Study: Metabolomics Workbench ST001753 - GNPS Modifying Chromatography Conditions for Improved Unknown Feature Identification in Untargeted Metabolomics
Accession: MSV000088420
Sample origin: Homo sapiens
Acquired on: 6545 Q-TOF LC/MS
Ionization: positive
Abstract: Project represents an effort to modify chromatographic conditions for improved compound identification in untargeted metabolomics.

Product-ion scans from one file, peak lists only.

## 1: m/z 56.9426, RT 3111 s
[56.9420, 100],[54.9368, 3]

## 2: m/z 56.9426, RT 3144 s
[56.9426, 100],[42.0340, 17]

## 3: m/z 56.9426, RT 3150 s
[56.9409, 100],[41.0404, 22]

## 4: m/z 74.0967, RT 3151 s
[74.0958, 28],[59.0354, 7],[56.9346, 6],[47.9511, 5],[46.0655, 100],[45.0572, 13],[44.0497, 21],[42.0328, 7]

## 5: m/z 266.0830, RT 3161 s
[225.0584, 6],[193.1072, 11],[192.0213, 5],[179.0501, 13],[168.9910, 5],[161.0069, 7],[152.0133, 10],[151.0189, 12],[149.1155, 8],[149.0033, 6],[146.9888, 12],[137.0037, 19],[134.9886, 11],[125.0032, 10],[123.9847, 7],[122.9887, 100],[120.9738, 12],[113.9625, 9],[113.8668, 5],[111.9835, 27],[110.9889, 23],[108.9722, 7],[97.9689, 81],[96.9732, 22],[72.9383, 5],[70.9580, 20],[57.0693, 6],[56.9422, 16]

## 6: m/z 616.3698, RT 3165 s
[616.3665, 100],[440.3341, 39],[423.3247, 10],[422.3244, 74],[363.2497, 5],[299.1362, 8]

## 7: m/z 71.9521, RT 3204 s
[71.9519, 39],[57.0585, 26],[56.0495, 20],[55.9337, 4],[55.0547, 6],[53.0389, 6],[44.0503, 100],[43.9526, 6],[42.0333, 8]

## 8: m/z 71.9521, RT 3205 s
[71.9520, 100],[57.0574, 37],[56.0492, 18],[55.9934, 2],[55.9564, 19],[55.9355, 19],[55.0550, 18],[53.9390, 9],[44.5169, 2],[44.0497, 16],[42.0344, 27],[40.0333, 2]

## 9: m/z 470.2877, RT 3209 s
[470.2859, 100],[452.2798, 1],[449.2451, 1],[434.2627, 1],[383.1884, 1],[381.8158, 1],[338.8388, 1],[335.2159, 1],[295.0869, 1],[288.1220, 1],[284.1035, 1],[231.2068, 1],[104.1068, 1],[100.1109, 1],[94.0402, 1],[93.0670, 1],[79.0554, 1],[55.0538, 1],[43.0186, 1]

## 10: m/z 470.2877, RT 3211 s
[470.2860, 100],[452.1563, 1],[251.1738, 1],[249.1789, 1],[174.1069, 1],[162.1327, 1],[125.0940, 1],[121.1004, 1],[98.0215, 1]

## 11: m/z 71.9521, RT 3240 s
[71.9518, 63],[57.0585, 41],[56.0492, 26],[55.0535, 7],[44.0501, 100],[42.0344, 25]

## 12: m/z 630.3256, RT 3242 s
[630.3229, 100],[455.3495, 2],[455.2930, 6],[454.2901, 48],[436.2806, 15],[217.0292, 8],[199.0207, 7],[107.0866, 2]

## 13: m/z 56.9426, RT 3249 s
[56.9415, 100],[41.0402, 24]

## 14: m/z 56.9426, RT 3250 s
[56.9422, 100],[42.2791, 4]

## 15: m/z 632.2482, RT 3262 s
[632.2451, 100],[615.2370, 4],[614.2355, 4],[597.2317, 1],[559.7918, 1],[555.2298, 1],[541.2068, 1],[523.1962, 1],[514.2059, 1],[513.2090, 3],[506.1892, 2],[503.2200, 1],[456.2765, 2],[441.1804, 1],[435.1479, 1],[429.1632, 2],[427.1492, 3],[412.1552, 1],[383.1624, 1],[366.1486, 1],[349.1371, 1],[347.1201, 2],[339.2264, 1],[315.0948, 3],[313.1177, 1],[299.1377, 14],[287.0997, 1],[286.1294, 6]

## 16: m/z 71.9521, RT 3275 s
[71.9517, 100],[57.0577, 25],[56.0501, 21],[55.9569, 7],[55.9337, 12],[55.0535, 4],[44.0505, 56],[44.0135, 9],[43.0535, 3],[42.0348, 27],[41.0381, 3]

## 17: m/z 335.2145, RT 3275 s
[317.2088, 53],[302.9473, 53],[299.2000, 94],[289.1783, 54],[271.2065, 60],[253.1938, 62],[247.0925, 93],[207.1358, 53],[197.0911, 42],[185.0930, 51],[179.1409, 46],[161.0938, 49],[149.0952, 100],[147.0800, 64],[143.0834, 46],[135.1129, 43],[123.0378, 44],[109.1035, 81],[109.0659, 42],[107.0855, 83],[107.0480, 46],[98.0964, 43],[97.0627, 53],[95.0851, 53],[85.0629, 57],[83.0839, 42],[57.0707, 57],[43.0552, 52]

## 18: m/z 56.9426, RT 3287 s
[56.9413, 100],[54.9379, 9]

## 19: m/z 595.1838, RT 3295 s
[419.1487, 9],[403.1549, 22],[402.1442, 12],[401.1402, 100],[204.0833, 5]

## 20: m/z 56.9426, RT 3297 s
[56.9416, 100],[52.0255, 16],[42.0351, 33],[41.0388, 23]

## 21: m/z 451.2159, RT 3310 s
[451.2140, 100],[245.0834, 47],[201.0925, 27],[199.0778, 6],[56.9651, 2]

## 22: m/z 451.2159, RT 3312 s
[451.2138, 100],[245.0836, 54],[201.0936, 35],[199.0785, 3]

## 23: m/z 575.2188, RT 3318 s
[575.2158, 26],[557.2061, 5],[531.2238, 16],[487.2343, 22],[399.2105, 8],[307.0829, 42],[264.0982, 5],[263.0937, 100]

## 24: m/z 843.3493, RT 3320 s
[576.2195, 10],[575.2153, 100],[531.2236, 14],[487.2363, 5],[263.0948, 7]

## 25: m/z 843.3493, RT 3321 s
[576.2182, 14],[575.2140, 100],[531.2242, 14],[263.0940, 6]

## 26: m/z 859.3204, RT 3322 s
[592.1915, 13],[591.1880, 100],[574.1777, 10],[573.1718, 39],[572.1661, 8],[547.1954, 6],[529.1819, 6],[485.1949, 4]

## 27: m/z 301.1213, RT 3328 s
[283.1071, 9],[266.0795, 4],[256.1123, 4],[255.1116, 100],[242.1015, 5],[241.1305, 20],[241.0948, 41],[240.0877, 23],[237.0995, 4],[229.0947, 5],[227.1177, 30],[227.0799, 12],[226.0754, 14],[225.1045, 5],[225.0764, 6],[224.0703, 4],[215.0497, 8],[213.1016, 11],[212.1005, 9],[164.8694, 5],[143.0843, 6],[121.0645, 6],[55.0191, 7]

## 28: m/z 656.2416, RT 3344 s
[656.2382, 60],[637.1593, 6],[621.1987, 5],[559.2458, 6],[452.1483, 100],[451.1442, 100],[450.1358, 29],[449.1341, 23],[434.1304, 12],[407.1468, 11],[406.1444, 23],[405.1415, 27],[402.2234, 5],[358.1062, 53],[357.1005, 51],[352.1351, 7],[350.1084, 7],[340.0961, 7],[322.1219, 13],[321.1171, 16],[311.1041, 6],[310.1202, 8],[307.1018, 5],[277.1292, 8],[272.8231, 5],[239.0771, 16],[214.8545, 5],[196.1397, 8]

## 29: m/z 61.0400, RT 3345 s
[44.0137, 100],[43.0290, 8],[43.0176, 12]

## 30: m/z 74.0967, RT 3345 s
[74.0959, 32],[57.0323, 10],[56.9342, 6],[46.0664, 100],[44.0501, 59],[42.0340, 6]
